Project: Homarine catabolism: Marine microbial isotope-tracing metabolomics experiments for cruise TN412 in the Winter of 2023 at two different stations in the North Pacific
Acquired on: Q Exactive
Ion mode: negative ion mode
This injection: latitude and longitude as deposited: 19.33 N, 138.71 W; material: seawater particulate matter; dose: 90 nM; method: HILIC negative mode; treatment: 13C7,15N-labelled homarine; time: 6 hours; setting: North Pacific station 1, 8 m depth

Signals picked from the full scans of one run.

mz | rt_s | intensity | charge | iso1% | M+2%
212.017 | 991 | 5.8e4 | - | - | -
76.990 | 992 | 4.2e5 | - | - | -
204.089 | 992 | 8.2e4 | - | - | -
80.964 | 993 | 5.5e5 | - | - | -
61.017 | 993 | 2.6e5 | - | - | -
82.029 | 994 | 6.6e5 | - | - | -
76.987 | 994 | 3.8e5 | - | - | -
126.030 | 994 | 6.7e4 | - | - | -
176.046 | 994 | 6.4e4 | - | - | -
96.019 | 994 | 6.3e4 | - | - | -
115.029 | 994 | 6.1e4 | - | - | -
105.045 | 995 | 6.8e5 | - | - | -
89.013 | 995 | 2.2e5 | - | - | -
184.007 | 996 | 8.5e4 | - | - | -
61.027 | 996 | 8.1e4 | - | - | -
215.074 | 997 | 2.3e5 | - | - | -
84.008 | 997 | 8.9e4 | - | - | -
249.970 | 997 | 8.9e4 | - | - | -
162.078 | 997 | 8.1e4 | - | - | -
81.045 | 1005 | 6.8e5 | - | - | -
130.040 | 1005 | 6.8e5 | - | - | -
93.008 | 1005 | 4.1e5 | - | - | -
151.050 | 1005 | 1.1e5 | - | - | -
97.003 | 1005 | 9.8e4 | - | - | -
168.041 | 1005 | 6.7e4 | - | - | -
96.019 | 1005 | 6.3e4 | - | - | -
92.013 | 1005 | 6.1e4 | - | - | -
80.024 | 1005 | 5.7e4 | - | - | -
80.964 | 1006 | 4.9e5 | - | - | -
78.918 | 1006 | 5.7e4 | - | - | -
61.001 | 1006 | 2.2e5 | - | - | -
132.019 | 1006 | 1.1e5 | - | - | -
190.062 | 1006 | 7.2e4 | - | - | -
81.045 | 1007 | 6.4e5 | 1 | 6 | -
99.019 | 1007 | 2.6e5 | - | - | -
94.029 | 1007 | 2.1e5 | - | - | -
98.035 | 1007 | 1.7e5 | - | - | -
160.062 | 1007 | 1.3e5 | - | - | -
115.050 | 1007 | 6.6e4 | - | - | -
90.970 | 1009 | 4.6e5 | - | - | -
146.054 | 1009 | 9.7e4 | - | - | -
141.030 | 1009 | 6.7e4 | - | - | -
158.055 | 1009 | 6.2e4 | - | - | -
133.051 | 1010 | 5.1e5 | - | - | -
131.043 | 1010 | 7.3e4 | - | - | -
168.077 | 1010 | 7.1e4 | - | - | -
141.066 | 1010 | 6.8e4 | - | - | -
226.073 | 1010 | 6.6e4 | - | - | -
165.041 | 1011 | 7.4e4 | - | - | -
90.009 | 1012 | 6.5e5 | - | - | -
123.055 | 1012 | 6.2e5 | - | - | -
93.008 | 1012 | 4.4e5 | - | - | -
161.046 | 1012 | 3.1e5 | - | - | -
119.024 | 1012 | 2.8e5 | - | - | -
146.071 | 1012 | 2.7e5 | - | - | -
173.046 | 1012 | 2.2e5 | - | - | -
190.073 | 1012 | 1.9e5 | - | - | -
134.071 | 1012 | 1.9e5 | - | - | -
158.046 | 1012 | 1.8e5 | - | - | -
164.082 | 1012 | 1.3e5 | - | - | -
205.073 | 1012 | 1.1e5 | - | - | -
137.046 | 1012 | 1.1e5 | - | - | -
170.047 | 1012 | 8.8e4 | - | - | -
182.047 | 1012 | 8.0e4 | - | - | -
61.036 | 1012 | 7.5e4 | - | - | -
156.000 | 1012 | 7.0e4 | - | - | -
144.019 | 1012 | 7.0e4 | - | - | -
185.046 | 1012 | 6.5e4 | - | - | -
182.056 | 1012 | 6.3e4 | - | - | -
107.024 | 1013 | 6.2e5 | - | - | -
110.035 | 1013 | 6.0e5 | - | - | -
171.067 | 1013 | 5.9e5 | 1 | 14 | -
157.051 | 1013 | 5.5e5 | - | - | -
150.066 | 1013 | 5.4e5 | - | - | -
159.067 | 1013 | 4.7e5 | - | - | -
124.051 | 1013 | 4.6e5 | - | - | -
147.067 | 1013 | 4.5e5 | - | - | -
121.040 | 1013 | 4.3e5 | - | - | -
138.066 | 1013 | 4.1e5 | - | - | -
162.066 | 1013 | 4.0e5 | - | - | -
186.078 | 1013 | 3.5e5 | - | - | -
125.035 | 1013 | 3.1e5 | - | - | -
144.056 | 1013 | 2.9e5 | - | - | -
187.062 | 1013 | 2.8e5 | - | - | -
111.019 | 1013 | 2.7e5 | - | - | -
160.051 | 1013 | 2.6e5 | - | - | -
173.083 | 1013 | 2.4e5 | - | - | -
146.035 | 1013 | 2.2e5 | - | - | -
140.046 | 1013 | 2.2e5 | - | - | -
113.035 | 1013 | 1.8e5 | - | - | -
150.030 | 1013 | 1.6e5 | - | - | -
174.067 | 1013 | 1.6e5 | - | - | -
188.057 | 1013 | 1.4e5 | - | - | -
142.040 | 1013 | 1.3e5 | - | - | -
161.083 | 1013 | 1.3e5 | - | - | -
169.051 | 1013 | 1.2e5 | - | - | -
176.057 | 1013 | 1.2e5 | - | - | -
200.094 | 1013 | 1.1e5 | - | - | -
94.040 | 1013 | 1.1e5 | - | - | -
72.008 | 1013 | 1.0e5 | - | - | -
